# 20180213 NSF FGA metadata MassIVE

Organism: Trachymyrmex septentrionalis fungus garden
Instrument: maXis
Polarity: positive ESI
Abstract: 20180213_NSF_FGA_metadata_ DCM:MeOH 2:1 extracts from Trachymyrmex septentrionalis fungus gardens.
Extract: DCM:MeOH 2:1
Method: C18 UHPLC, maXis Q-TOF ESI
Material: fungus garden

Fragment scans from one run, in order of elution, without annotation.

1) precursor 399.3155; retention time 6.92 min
peak_mz	115.9580	121.0040	125.9657	128.9632	175.9738	203.1424	225.1034	239.9490	335.9438	342.2380	343.2291	349.9958	357.2760
rel. int.	92.5	100.0	77.7	49.6	22.3	34.7	45.4	74.4	66.1	62.0	45.4	81.8	70.2

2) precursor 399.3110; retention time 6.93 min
peak_mz	116.9546	116.9733	126.9548	149.0610	165.0869	181.1215	218.1397	233.1398	245.9986	267.0086	296.3305	319.3108	356.2344	379.3223	392.2633	396.2576	397.2332	399.3121
rel. int.	3.6	3.4	6.0	5.4	7.9	8.1	4.1	5.0	3.8	6.0	3.9	5.0	4.2	5.3	5.6	2.7	11.5	100.0

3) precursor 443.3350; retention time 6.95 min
peak_mz	132.0807	140.0439	159.0862	165.0930	181.1186	213.1270	225.1651	249.1092	298.1045	301.1738	317.1667	332.9447	342.2419	364.1618	395.2743	399.2964	443.3362
rel. int.	5.5	3.1	2.6	4.9	3.4	4.9	2.7	4.4	3.6	2.6	3.6	2.8	3.0	4.4	2.2	3.5	100.0

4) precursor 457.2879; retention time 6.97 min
peak_mz	161.1279	171.0257	173.1089	175.1494	195.1160	208.1373	209.1395	213.1650	225.1200	228.0997	232.2774	240.1483	266.9839	288.1310	410.2290	411.2591	455.3050	457.2898
rel. int.	15.5	13.0	9.1	9.3	11.5	14.6	17.5	15.5	10.4	17.0	6.5	11.1	19.3	16.3	7.9	7.7	13.9	100.0

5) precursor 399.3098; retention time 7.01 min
peak_mz	95.0458	113.9670	115.9573	117.9590	160.9615	174.0919	229.9266	267.1205	270.9588	285.1106	286.1158	296.2898	310.9319	315.1560	357.1549	373.9709	397.2353	399.3116
rel. int.	8.7	7.0	8.5	7.6	8.1	7.0	8.3	9.5	9.5	18.7	7.6	7.2	7.3	7.2	7.4	7.6	28.3	100.0

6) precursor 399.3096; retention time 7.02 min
peak_mz	99.9800	115.9637	116.9707	151.0406	164.9955	220.0992	247.9316	267.2505	285.1031	286.3129	292.9391	318.7957	337.6852	344.0150	359.1461	373.9698	397.2452	399.3096
rel. int.	10.1	11.5	9.2	7.3	7.6	6.8	6.6	8.0	8.9	10.4	7.1	7.3	6.5	7.6	8.5	8.9	7.3	100.0

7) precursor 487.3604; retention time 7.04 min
peak_mz	133.0682	133.1034	144.0338	172.0791	185.0779	192.1430	192.9518	216.1024	246.1098	257.0750	262.1808	271.2462	299.0772	319.1075	376.1852	378.1802	390.2005	487.3581
rel. int.	9.0	8.7	9.3	6.4	12.4	7.5	9.7	7.5	6.1	9.9	10.5	5.9	11.5	10.3	12.0	15.8	7.4	100.0

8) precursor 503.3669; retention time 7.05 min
peak_mz	117.0877	133.1025	139.0339	140.0343	149.0901	157.1254	159.1349	171.0786	171.1034	189.1173	206.1139	225.1657	233.1777	234.1767	239.0931	240.2033	338.2240	469.1414
rel. int.	31.4	100.0	26.6	26.3	66.4	25.2	40.1	27.0	60.9	86.5	25.2	52.2	31.4	27.0	28.5	35.4	31.0	26.6

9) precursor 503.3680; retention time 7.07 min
peak_mz	99.0816	103.0578	115.1028	117.0882	133.0515	133.1042	153.0947	171.1031	177.0911	189.1009	200.1518	233.1747	269.2256	287.1211	300.8326	303.0654	384.2237	421.2972
rel. int.	35.8	43.4	38.5	28.3	26.0	100.0	24.9	60.0	34.0	26.0	27.2	50.2	26.8	25.3	27.9	38.5	26.8	24.5

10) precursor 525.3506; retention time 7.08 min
peak_mz	150.1236	172.0350	191.1845	215.1211	217.1507	234.1530	260.0782	263.1884	293.8228	327.2028	329.1909	331.2104	334.2557	438.1911	443.2679	522.8551	523.3323	525.3520
rel. int.	6.5	5.6	5.4	7.5	4.9	7.0	7.7	5.4	5.1	7.0	5.6	5.5	5.9	8.3	6.5	6.6	5.5	100.0

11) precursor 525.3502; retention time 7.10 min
peak_mz	109.0920	137.1045	184.0801	189.1242	226.0769	234.1514	242.2861	311.1075	313.1994	333.1227	371.2586	389.2494	409.2451	430.2457	505.3173	522.8460	523.3874	525.3511
rel. int.	6.5	7.6	6.2	6.5	5.9	8.2	7.1	5.9	6.1	6.3	12.1	6.5	6.0	6.2	5.9	6.5	7.6	100.0

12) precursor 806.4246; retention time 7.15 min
peak_mz	106.0775	151.1419	153.0876	181.0849	266.1866	268.1907	274.1337	288.1426	492.2910	515.2249	516.3165	552.2728	626.3597	679.4190	733.4975	746.4124	767.3246	806.4285
rel. int.	15.7	10.9	15.6	12.2	10.3	9.5	12.6	10.1	10.9	14.8	9.3	9.7	10.1	9.3	9.2	15.1	9.2	100.0

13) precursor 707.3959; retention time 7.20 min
peak_mz	175.0744	177.1271	183.1183	184.0703	186.0658	219.1220	229.0825	255.2103	295.1964	428.1364	476.2639	484.2458	518.0102	622.0375	659.9587	693.3430	705.3412	707.3959
rel. int.	3.5	5.1	3.1	6.6	4.1	3.9	3.0	3.6	3.0	3.0	4.4	3.1	3.9	6.8	3.8	4.6	3.8	100.0

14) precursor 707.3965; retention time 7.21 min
peak_mz	184.0709	247.1369	313.2737	401.2438	414.2496	456.3713	531.3482	532.8525	573.2473	579.3163	605.1297	622.0231	623.0267	641.9848	646.2589	664.4681	665.3348	707.3981
rel. int.	10.8	4.6	6.0	3.1	3.7	4.1	3.2	4.9	4.3	4.1	3.0	5.1	4.2	5.3	5.1	5.5	3.8	100.0

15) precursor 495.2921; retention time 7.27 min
peak_mz	124.0536	185.0770	185.1308	186.0831	224.1065	248.9841	285.2287	308.9531	322.3589	333.0388	333.2032	346.9772	373.2370	383.1660	396.8547	450.2960	457.0678	475.4718
rel. int.	85.1	60.5	70.2	53.5	51.8	86.8	50.9	63.2	83.3	57.0	55.3	80.7	100.0	79.0	50.0	60.5	52.6	50.9

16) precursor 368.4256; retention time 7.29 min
peak_mz	132.1041	155.9787	156.1793	174.9989	205.0988	209.2022	254.2783	256.3072	257.2991	282.2788	284.2838	287.2697	309.9025	315.9795	334.9336	368.4261
rel. int.	6.8	5.5	8.5	4.5	5.2	6.9	4.9	16.2	6.5	3.9	5.3	6.5	3.3	10.1	5.7	100.0

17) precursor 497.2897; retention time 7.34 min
peak_mz	139.0672	149.0658	167.0702	168.0764	179.0764	185.0810	240.1520	323.1487	325.2807	326.8335	350.2064	382.1536	383.1692	391.7890	435.2691	494.2829	495.2941	497.2915
rel. int.	7.5	5.7	10.7	7.8	8.2	9.9	5.0	6.9	6.4	7.8	5.4	5.1	7.1	5.5	8.9	6.2	24.9	100.0

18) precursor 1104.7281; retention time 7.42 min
peak_mz	188.1179	228.1582	308.2479	340.2766	363.0890	375.1103	523.4763	664.6282	682.6332	683.6331	684.6340	689.3081	743.4255	901.0233	936.1261	942.7073	943.6507	987.6276
rel. int.	7.6	7.4	9.8	8.6	7.2	7.5	7.9	13.7	100.0	75.2	21.7	7.2	10.8	8.5	8.9	8.1	8.0	8.0

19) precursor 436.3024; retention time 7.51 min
peak_mz	109.0971	125.1312	135.1161	136.1195	163.1462	177.1623	189.1605	212.0527	221.1761	226.0170	259.2426	260.2450	324.1447	324.1785	392.2888	399.2535	433.0854	436.3028
rel. int.	5.3	17.9	14.7	5.6	9.4	11.7	24.0	23.8	6.7	6.0	19.1	15.2	9.5	37.8	6.1	6.2	6.1	100.0

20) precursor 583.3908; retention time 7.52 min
peak_mz	115.0747	161.1353	166.0762	173.0786	175.1296	177.0224	182.0788	248.0571	264.1273	313.1977	320.1597	389.2701	394.3173	487.2469	527.3787	558.0159	563.3797	583.3918
rel. int.	3.5	2.9	3.1	3.2	3.5	3.0	3.1	3.2	2.9	2.9	3.0	3.0	2.9	3.0	3.0	9.8	5.5	100.0

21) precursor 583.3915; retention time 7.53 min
peak_mz	110.0713	152.1550	157.1228	185.0610	198.8506	220.0802	244.1714	247.0773	314.1391	390.2447	448.3040	457.3239	475.9937	493.3105	558.0104	561.3813	581.4927	583.3940
rel. int.	3.4	2.8	2.7	3.1	3.9	3.4	2.9	3.0	2.6	3.1	2.7	2.7	3.3	4.1	4.2	3.1	3.0	100.0

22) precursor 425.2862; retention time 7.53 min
peak_mz	155.0701	159.1177	173.0773	179.1039	181.0871	183.9772	215.1440	228.1169	253.1723	262.0762	311.3017	331.2441	343.1939	347.3213	353.2792	422.2428	425.2923
rel. int.	20.5	8.2	10.8	7.3	5.5	13.5	9.1	10.0	7.7	11.9	10.5	10.0	12.7	11.6	11.2	4.8	100.0

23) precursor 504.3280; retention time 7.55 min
peak_mz	135.0811	162.0627	165.0862	166.0891	181.1205	203.0853	223.1426	224.2086	236.1278	253.1859	289.1486	302.2103	325.2352	379.2752	392.2031	411.1268	501.3534	504.3262
rel. int.	14.0	7.5	11.9	17.4	21.4	11.3	8.5	9.6	44.8	7.6	8.0	7.8	9.8	7.8	19.0	7.5	10.8	100.0

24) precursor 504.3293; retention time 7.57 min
peak_mz	137.1323	150.1321	181.1569	197.0805	208.1295	216.0119	229.0925	230.1162	236.1310	257.1028	318.1347	392.1530	392.2041	393.2081	425.2743	501.3044	502.3109	504.3296
rel. int.	14.1	12.2	12.4	23.1	32.3	13.8	15.9	12.2	47.8	10.8	9.9	12.7	38.9	15.1	9.5	15.1	18.3	100.0

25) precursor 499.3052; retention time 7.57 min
peak_mz	155.0721	156.9302	169.0837	178.0889	181.1199	184.0704	206.1142	217.1908	234.1874	236.1367	237.1284	252.1405	326.2383	410.4333	435.2248	447.2711	497.2653	499.3016
rel. int.	4.4	4.4	4.0	4.0	16.6	4.7	5.1	6.2	4.9	9.7	4.0	4.1	3.7	4.5	4.2	3.5	4.2	100.0

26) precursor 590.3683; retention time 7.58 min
peak_mz	165.1417	207.1449	234.1432	263.1622	280.1595	335.1418	344.1231	358.1926	361.2859	418.2314	478.2413	487.2467	519.2328	530.2891	530.3408	530.3830	532.2399	590.3641
rel. int.	19.5	24.4	39.0	18.1	32.2	16.0	18.1	19.5	21.1	21.7	16.5	34.3	16.2	16.5	41.1	17.6	28.1	100.0

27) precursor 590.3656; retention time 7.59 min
peak_mz	118.0638	165.0881	173.0747	188.1421	190.1459	207.1398	229.1485	234.1507	239.0905	262.1419	280.1550	309.9712	460.2220	530.3456	533.2531	534.2532	534.3400	590.3615
rel. int.	12.0	12.2	12.8	12.9	11.9	16.1	11.9	24.7	13.7	22.5	32.2	12.2	14.2	39.5	48.7	18.9	13.0	100.0

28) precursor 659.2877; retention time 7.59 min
peak_mz	183.1031	206.1905	213.1097	216.1508	235.1046	242.0983	247.0996	267.1244	267.1868	275.1231	317.1822	352.3139	415.1939	509.2896	520.5070	639.4786	656.3010	659.2856
rel. int.	7.7	8.5	10.7	10.4	7.5	10.5	8.7	18.7	7.4	7.0	10.0	9.0	7.3	7.5	20.9	8.9	7.8	100.0

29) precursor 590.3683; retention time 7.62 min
peak_mz	234.1516	262.1426	280.1609	447.2144	460.2271	461.2345	462.2406	505.2254	519.2389	520.2479	530.3437	532.2106	533.2578	534.2571	564.2413	565.2819	575.2790	590.3648
rel. int.	3.0	3.1	3.4	10.4	13.1	10.9	3.6	12.6	4.2	4.1	14.9	3.5	100.0	20.6	5.9	11.3	3.9	29.0

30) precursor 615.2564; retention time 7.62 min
peak_mz	135.1161	182.0779	184.0855	224.2433	235.1564	316.1336	325.1526	331.0618	424.2677	431.3143	510.2228	539.2403	540.2454	541.2478	612.4316	612.9232	613.3639	613.4041
rel. int.	6.4	8.0	4.6	4.3	4.4	4.1	4.5	4.5	5.0	4.5	5.8	100.0	17.7	4.3	6.5	10.2	4.5	9.2

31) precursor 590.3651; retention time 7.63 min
peak_mz	133.0578	149.1266	234.1520	236.0134	240.1598	262.1439	418.2243	447.2146	460.2203	461.2384	470.3242	474.2884	505.2288	530.3477	533.2521	534.2502	564.2495	590.3628
rel. int.	6.3	7.4	15.3	6.4	6.3	10.0	7.7	6.7	11.6	6.8	7.6	6.2	15.7	23.1	100.0	25.4	9.7	42.9

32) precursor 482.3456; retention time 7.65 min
peak_mz	107.0506	134.0715	162.1265	162.1463	163.1093	181.1176	190.1210	191.1273	209.1409	218.1148	224.0853	236.1270	237.1258	237.1772	239.1164	254.1342	261.1422	393.8679
rel. int.	24.6	13.6	22.0	19.8	21.1	21.9	100.0	16.2	13.9	13.9	17.4	35.2	24.9	12.7	15.4	40.4	12.5	16.6

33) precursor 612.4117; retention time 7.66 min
peak_mz	123.1161	177.0908	210.0856	226.1251	228.0930	233.1723	262.1442	322.2102	336.1552	400.2361	419.3069	424.1246	530.3330	539.2464	554.4103	555.4055	610.4113	612.4189
rel. int.	9.1	9.5	11.3	12.4	9.2	11.7	11.9	9.8	11.4	9.7	10.6	9.2	10.7	9.9	13.1	11.0	11.8	100.0

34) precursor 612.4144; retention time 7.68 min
peak_mz	149.0625	154.0596	163.1435	223.1753	228.0860	239.2812	327.7072	344.0497	389.2516	439.3148	447.2914	489.2538	497.2806	547.6301	591.2564	609.2402	609.4131	612.4097
rel. int.	2.9	4.5	3.0	3.0	7.2	3.9	4.4	3.4	3.9	3.1	3.5	3.1	2.9	3.3	3.9	3.3	3.0	100.0

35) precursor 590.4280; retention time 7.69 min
peak_mz	117.0904	154.0477	175.1305	216.1404	218.1586	231.0631	231.1299	262.1386	280.1596	322.1682	349.2640	367.2734	381.2661	480.2221	530.3630	530.4909	534.2571	588.3438
rel. int.	29.7	34.2	33.1	32.3	31.6	40.9	31.6	50.6	47.2	33.5	36.4	48.3	29.7	36.1	100.0	32.3	30.9	79.2

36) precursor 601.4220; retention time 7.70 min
peak_mz	117.0918	120.1046	137.1352	233.1777	239.0894	313.1990	317.0626	331.2078	371.2414	389.2513	429.2870	445.2798	447.2892	503.3057	505.3328	506.3398	543.3774	563.3792
rel. int.	93.3	28.5	23.8	41.3	50.0	60.2	25.7	33.9	75.7	100.0	23.8	25.2	81.9	38.1	44.6	28.7	64.6	49.3

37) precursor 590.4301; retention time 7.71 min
peak_mz	101.0980	116.0839	117.0892	135.9657	175.1362	232.1382	232.2137	235.1328	251.1262	261.0816	279.1850	302.1443	425.3265	471.3286	476.2280	528.3005	530.3495	571.4781
rel. int.	42.5	20.0	100.0	17.1	40.6	15.6	16.4	17.1	16.4	15.6	16.6	18.3	15.8	17.1	19.0	17.7	35.1	16.0

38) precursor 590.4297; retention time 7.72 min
peak_mz	115.0766	157.1243	175.1325	176.1357	217.1237	233.1725	262.1467	278.1114	278.1405	281.1451	282.1393	479.2239	530.3516	533.2617	551.4209	587.4327	588.3295	588.3561
rel. int.	37.4	31.9	100.0	40.0	33.5	79.4	59.2	35.8	41.3	87.0	96.8	34.8	83.7	54.0	39.7	34.5	41.7	43.6

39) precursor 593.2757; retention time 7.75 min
peak_mz	235.1458	281.1368	295.1971	448.2286	459.2169	460.2317	505.2206	506.2377	533.2543	534.2557	534.3148	535.2619	565.2816	566.2844	575.2759	591.2604	591.3517	593.2760
rel. int.	3.1	6.0	2.7	3.5	3.6	2.6	4.0	3.7	59.5	31.6	2.9	3.4	3.6	2.9	2.9	5.3	6.3	100.0

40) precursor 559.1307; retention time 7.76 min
peak_mz	149.0434	157.1126	165.0870	174.0537	207.0592	225.0710	226.0436	268.9940	281.1912	282.0527	299.0608	301.2150	327.8650	359.0670	475.2824	499.3227	557.4273	559.1332
rel. int.	8.8	8.1	9.3	8.6	7.9	12.2	8.9	9.3	7.5	9.4	8.7	9.4	10.8	7.9	8.0	9.8	8.3	100.0

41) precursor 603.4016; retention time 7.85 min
peak_mz	111.0807	170.0980	177.1269	220.1724	234.1080	246.1586	284.1651	331.2188	336.9294	431.2496	448.3955	491.2560	492.2690	521.3894	527.3762	543.3815	545.3920	603.3978
rel. int.	12.0	13.0	12.8	15.1	11.5	12.4	14.1	10.9	11.8	11.2	11.2	38.8	20.3	17.8	11.3	13.5	11.6	100.0

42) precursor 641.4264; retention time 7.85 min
peak_mz	155.0042	173.1420	189.0143	196.8708	198.1134	203.9524	233.1757	242.8559	244.1717	307.1969	333.1649	447.2991	466.2149	483.2525	507.2530	605.5656	619.3978	623.5665
rel. int.	100.0	100.0	64.7	70.6	89.2	58.8	63.7	70.6	95.1	76.5	63.7	81.4	76.5	67.6	69.6	59.8	99.0	64.7

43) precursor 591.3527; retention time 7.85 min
peak_mz	152.0844	153.0954	175.1034	175.1458	181.0864	235.1342	236.1372	245.1208	263.1295	281.1048	281.1358	323.1643	350.1636	368.1691	419.2011	460.2371	531.3116	532.3290
rel. int.	25.3	36.8	28.6	25.3	24.4	100.0	27.7	32.5	53.3	24.4	63.6	33.1	44.0	24.7	24.1	23.2	35.2	48.2

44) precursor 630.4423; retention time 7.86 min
peak_mz	97.0589	117.0892	175.1257	226.1013	273.1696	308.1466	313.1882	331.2094	348.9426	364.7290	389.2244	447.2996	463.2842	505.3479	520.2844	563.3852	572.3713	621.4269
rel. int.	23.2	100.0	42.4	19.9	29.0	38.6	25.2	18.3	25.4	21.7	24.3	37.7	18.8	19.2	37.5	39.7	27.2	28.1

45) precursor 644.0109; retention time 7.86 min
peak_mz	208.0493	219.0697	219.1177	294.1741	305.0203	309.1533	362.1730	364.2915	399.3517	404.2684	406.2285	438.2852	497.2680	525.3871	641.3225	641.4402	641.9373	642.4491
rel. int.	5.5	5.5	5.3	5.6	7.2	4.9	5.6	5.3	6.1	4.7	6.0	4.5	5.1	6.7	6.4	56.0	100.0	35.6

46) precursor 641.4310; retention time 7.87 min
peak_mz	95.0898	133.0934	152.9978	171.0083	175.1368	202.0835	233.1673	234.1688	244.1563	268.1847	288.9787	292.1872	295.1827	333.1653	351.2176	464.2624	503.3118	641.4239
rel. int.	4.9	4.2	4.7	6.1	11.2	5.1	4.8	7.4	4.8	5.0	4.2	4.8	4.2	6.2	4.7	4.3	4.8	100.0

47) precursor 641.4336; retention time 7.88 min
peak_mz	142.8860	207.1303	305.1242	321.1240	325.2136	337.1688	389.2635	424.2745	447.2908	505.3386	545.3439	555.0540	602.0540	620.3876	622.5873	638.4113	639.3041	641.4343
rel. int.	4.3	3.2	3.4	3.8	3.8	4.6	3.3	3.2	4.5	7.2	4.9	3.3	3.9	3.8	3.6	3.6	3.5	100.0

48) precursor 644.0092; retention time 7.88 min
peak_mz	128.1507	155.0831	305.2500	343.1548	363.2537	415.2531	430.2639	469.3194	504.0746	504.3499	568.3608	586.4097	625.4130	641.4297	641.7314	641.9364	642.0297	642.4347
rel. int.	5.2	2.6	2.9	2.8	3.5	2.9	2.4	3.3	3.6	2.7	3.6	2.7	2.2	100.0	3.1	92.2	3.5	52.1

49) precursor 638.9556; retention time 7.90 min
peak_mz	157.0993	175.1331	306.1961	329.0786	389.2545	393.0955	448.2923	506.3232	507.3507	508.1748	559.3714	561.3368	563.3803	576.2535	584.1592	636.2872	636.4073	637.4133
rel. int.	36.0	40.9	40.1	49.6	56.6	35.5	31.0	34.7	48.3	34.3	31.0	31.4	76.0	35.5	37.6	100.0	70.3	43.0

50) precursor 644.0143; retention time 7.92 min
peak_mz	123.0364	157.0618	207.1010	229.1498	233.1167	303.1247	332.2927	387.2238	389.2525	391.3275	427.1468	438.3627	474.2722	563.3784	612.2960	641.4360	641.9335	642.4379
rel. int.	5.4	4.1	7.4	6.4	4.5	6.2	11.5	6.8	3.9	3.9	4.4	4.5	5.3	4.2	4.1	100.0	80.0	39.2

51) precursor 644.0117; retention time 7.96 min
peak_mz	105.0019	120.9979	157.0205	172.9969	256.1595	259.1411	291.1314	303.1220	319.1259	359.1824	405.2143	435.2861	585.2919	640.9408	641.4385	641.9434	642.4519	644.0040
rel. int.	13.8	14.4	12.5	16.2	14.7	15.6	16.7	16.4	12.9	12.9	12.7	14.6	19.1	13.1	100.0	42.9	15.6	25.5

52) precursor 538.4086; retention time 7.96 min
peak_mz	149.0866	150.0678	175.0372	191.1071	194.1068	208.1311	208.1476	212.0901	236.1303	237.1216	247.1198	254.1105	254.1403	279.1318	296.1442	297.1515	363.1895	425.2110
rel. int.	14.8	14.0	14.0	15.6	14.5	14.0	14.3	12.6	100.0	16.8	13.3	20.0	51.9	13.7	40.9	14.6	14.3	22.5

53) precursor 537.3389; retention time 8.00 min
peak_mz	125.0209	149.0570	163.1120	165.0485	195.0617	196.9715	208.1338	213.0766	236.1307	237.1273	254.1362	256.1497	266.1481	278.1431	296.1483	423.2087	535.3221	537.3400
rel. int.	14.6	22.0	13.0	13.4	21.7	13.8	32.2	18.8	42.6	13.3	27.4	12.3	14.4	20.5	19.1	11.7	24.4	100.0

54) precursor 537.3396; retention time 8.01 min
peak_mz	167.0692	177.0555	185.0809	195.0860	213.0798	214.0803	237.0788	237.1115	258.1814	259.2506	293.1656	377.1898	421.2621	423.1940	426.2117	477.3143	535.3250	537.3437
rel. int.	23.7	9.9	17.3	9.8	19.1	17.9	10.2	10.2	9.8	12.6	9.8	10.6	14.8	10.7	11.8	10.7	43.3	100.0

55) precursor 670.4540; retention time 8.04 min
peak_mz	135.1145	157.1030	177.1130	245.2221	319.3008	321.1759	358.2062	416.3245	422.2271	558.2458	591.2684	610.4615	622.0280	623.0190	667.4868	667.5673	668.4479	670.4584
rel. int.	8.1	10.6	10.5	8.0	17.5	8.4	11.4	9.1	8.3	8.5	7.9	7.8	12.2	12.8	9.0	7.8	10.2	100.0

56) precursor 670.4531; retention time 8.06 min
peak_mz	117.9730	122.0155	155.0690	215.1600	228.1236	282.1427	356.8719	366.1253	413.2864	422.2723	447.2896	483.2957	521.3235	531.3629	622.0174	623.0293	644.5952	670.4562
rel. int.	3.6	4.7	3.7	3.7	4.7	3.6	3.6	3.9	3.8	3.7	3.8	3.8	5.9	3.9	7.3	3.8	4.3	100.0

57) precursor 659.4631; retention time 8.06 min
peak_mz	117.0913	175.1332	197.1131	233.1767	313.1984	331.2070	371.2432	389.2500	429.2863	447.2946	505.3421	561.3543	562.3663	563.3768	575.2742	576.2520	619.3975	621.4296
rel. int.	79.9	18.7	16.8	25.8	21.7	15.9	33.6	61.6	23.4	100.0	52.9	16.6	16.9	32.4	29.3	16.8	30.0	37.2

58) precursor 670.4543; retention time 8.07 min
peak_mz	117.0877	149.1267	186.1243	228.9406	286.2896	310.1337	337.1133	356.0157	411.2703	447.2899	448.2904	505.3332	513.1734	575.4955	609.2640	622.0430	623.0537	670.4547
rel. int.	3.6	3.4	3.4	3.5	3.1	2.6	3.6	2.6	3.1	2.8	4.5	3.4	2.6	2.7	2.9	7.0	5.1	100.0

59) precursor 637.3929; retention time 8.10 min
peak_mz	95.0832	209.0746	211.0978	212.0993	213.0967	218.1914	226.1133	228.0891	271.1133	289.1766	293.1645	309.1736	391.2041	465.2522	576.3809	576.4243	635.3773	637.3900
rel. int.	9.2	13.8	100.0	15.1	11.9	9.5	7.9	8.2	22.4	8.1	10.4	9.0	8.2	17.2	8.0	10.2	17.4	42.2

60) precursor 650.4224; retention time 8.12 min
peak_mz	173.1152	183.0662	184.0795	215.1423	284.1481	285.1491	321.2885	349.1567	396.2720	397.2846	429.3633	478.2837	479.2816	569.4222	590.4000	591.4084	592.4139	650.4227
rel. int.	15.9	15.1	12.7	10.0	34.0	17.5	10.9	9.6	42.8	11.3	10.3	13.1	12.1	12.6	100.0	13.3	12.6	23.0

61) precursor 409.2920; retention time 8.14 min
peak_mz	148.1131	163.1507	179.1107	184.0815	185.0417	186.0401	187.1515	195.1700	203.1840	213.1584	239.1652	240.1830	276.1787	296.2987	297.1686	298.1838	314.8018	409.2891
rel. int.	16.4	10.4	10.0	9.6	30.5	10.3	9.9	11.6	10.9	9.2	15.0	14.9	9.6	9.6	63.7	25.8	10.7	100.0

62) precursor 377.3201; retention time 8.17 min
peak_mz	122.1020	125.1290	149.1345	155.0821	157.0992	158.9016	159.1140	163.1493	171.1133	184.1208	185.1325	213.1553	217.1037	237.1665	270.0555	359.1626	359.3124	377.3151
rel. int.	9.5	10.4	14.8	13.9	52.8	9.8	55.9	11.4	39.9	12.8	17.7	12.5	11.0	9.6	12.5	12.4	10.4	100.0

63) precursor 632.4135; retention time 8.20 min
peak_mz	159.1153	174.1256	195.1296	216.1404	234.1450	262.1416	288.1214	293.1741	308.1509	309.1527	460.2715	461.2715	520.3012	572.3868	573.3874	574.3992	630.4039	632.4146
rel. int.	4.0	5.0	3.6	3.7	4.7	4.5	4.0	22.1	9.8	6.1	8.7	5.1	5.9	16.5	4.1	5.1	8.6	100.0

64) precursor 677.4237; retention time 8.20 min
peak_mz	219.1393	247.1331	249.1400	265.1456	275.1322	293.1369	311.1537	445.2554	464.2425	505.2799	557.3756	557.4235	617.4048	618.4120	619.4178	674.4611	675.6000	677.4231
rel. int.	13.4	26.6	5.1	10.6	6.7	12.3	5.5	12.2	5.4	20.4	7.4	9.0	36.4	18.6	7.9	7.3	5.2	100.0

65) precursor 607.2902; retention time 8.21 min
peak_mz	216.1346	280.1657	284.2224	288.1258	290.1338	308.1608	347.3401	459.2349	460.2319	461.2241	515.2446	519.2599	547.2717	548.2758	549.2708	576.2578	579.2904	607.2929
rel. int.	2.6	2.1	2.1	2.9	2.1	2.3	2.0	2.1	4.0	2.4	2.1	2.7	26.2	9.6	3.4	2.1	2.4	100.0

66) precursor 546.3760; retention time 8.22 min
peak_mz	137.0593	183.0689	199.1187	209.0628	265.0640	283.1533	320.1807	364.2962	378.1942	432.2320	434.2566	435.2663	489.3211	490.3208	543.4213	544.3528	544.4208	546.3763
rel. int.	10.1	7.9	4.5	4.7	5.0	4.1	4.4	4.5	5.9	8.6	20.2	4.2	4.4	6.1	17.2	16.4	7.0	100.0

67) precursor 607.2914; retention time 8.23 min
peak_mz	162.9115	163.0979	177.0551	183.0667	219.1475	244.1467	276.1622	433.2507	441.2162	461.2260	465.3132	546.2121	547.2714	548.2720	550.2592	574.8864	588.3776	607.2930
rel. int.	5.2	5.5	9.6	4.2	4.4	4.1	5.1	4.6	5.0	9.8	5.1	4.5	25.5	13.5	6.0	4.1	5.0	100.0

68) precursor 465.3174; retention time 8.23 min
peak_mz	113.0625	149.0979	165.0505	191.1740	201.0770	237.0313	292.1650	297.1193	353.1877	355.1896	355.2496	393.2057	409.3031	429.3284	448.4547	463.3044	463.3639	465.3137
rel. int.	7.2	9.3	12.2	7.9	6.9	5.7	6.8	6.4	4.7	5.3	4.7	8.6	8.2	4.3	3.1	20.8	4.5	100.0

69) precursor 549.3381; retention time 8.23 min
peak_mz	137.0603	165.0619	183.0654	184.0661	201.0766	216.1366	260.1197	322.1668	325.0901	335.1848	379.2126	435.2557	437.2129	438.2212	491.3233	546.3842	547.3740	549.3391
rel. int.	26.5	45.6	100.0	16.5	45.2	20.7	19.9	18.1	17.1	17.6	22.5	26.0	36.7	29.2	25.5	78.7	74.8	56.9

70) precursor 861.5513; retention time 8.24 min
peak_mz	219.1766	255.1280	415.1780	416.1815	433.2024	471.2373	472.2455	473.2464	527.2999	528.3036	529.3152	563.2285	564.2308	581.2305	619.2915	675.3560	731.4117	732.4149
rel. int.	11.5	7.5	87.9	18.9	8.0	54.9	41.8	7.4	100.0	20.6	7.3	18.5	11.2	16.1	13.0	36.4	17.7	20.8

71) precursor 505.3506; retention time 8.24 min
peak_mz	122.9752	139.1103	226.0655	279.0666	279.0863	280.0856	281.1054	349.1571	391.2077	393.2252	394.2149	394.2563	420.3049	425.1818	442.1548	463.3088	503.3351	505.3495
rel. int.	10.4	10.9	9.7	8.3	7.3	8.3	14.6	12.7	22.3	34.1	12.9	10.0	6.2	6.1	5.9	8.9	56.6	100.0

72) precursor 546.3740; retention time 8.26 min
peak_mz	137.0553	152.0776	165.0537	179.0305	183.0643	225.0766	251.2009	285.1154	302.0927	305.1772	317.1769	376.1913	432.2368	434.2560	437.2214	489.3252	544.3679	546.3752
rel. int.	9.1	5.3	4.7	4.7	17.2	7.9	4.5	4.6	4.6	5.6	9.2	9.7	6.0	14.0	6.4	4.6	16.4	100.0

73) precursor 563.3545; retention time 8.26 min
peak_mz	151.0815	169.0844	180.0715	181.0868	197.0806	198.0813	237.0772	251.2010	270.9305	292.1611	318.0046	391.2002	393.2112	451.2234	452.2673	503.3245	504.3256	563.3561
rel. int.	14.4	13.7	9.8	8.9	54.7	12.1	8.4	25.6	9.0	9.3	13.1	34.9	14.4	11.9	10.7	38.5	20.4	100.0

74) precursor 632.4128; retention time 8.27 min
peak_mz	95.0118	109.0225	204.1366	205.1254	248.1308	266.1384	270.0987	293.1724	294.1735	301.0646	355.0677	356.0623	357.0715	461.2708	477.3201	572.3817	630.4094	632.4118
rel. int.	10.8	12.5	11.5	16.2	35.7	70.0	13.0	98.1	16.6	10.6	15.8	11.0	16.1	11.0	13.6	17.0	36.3	100.0
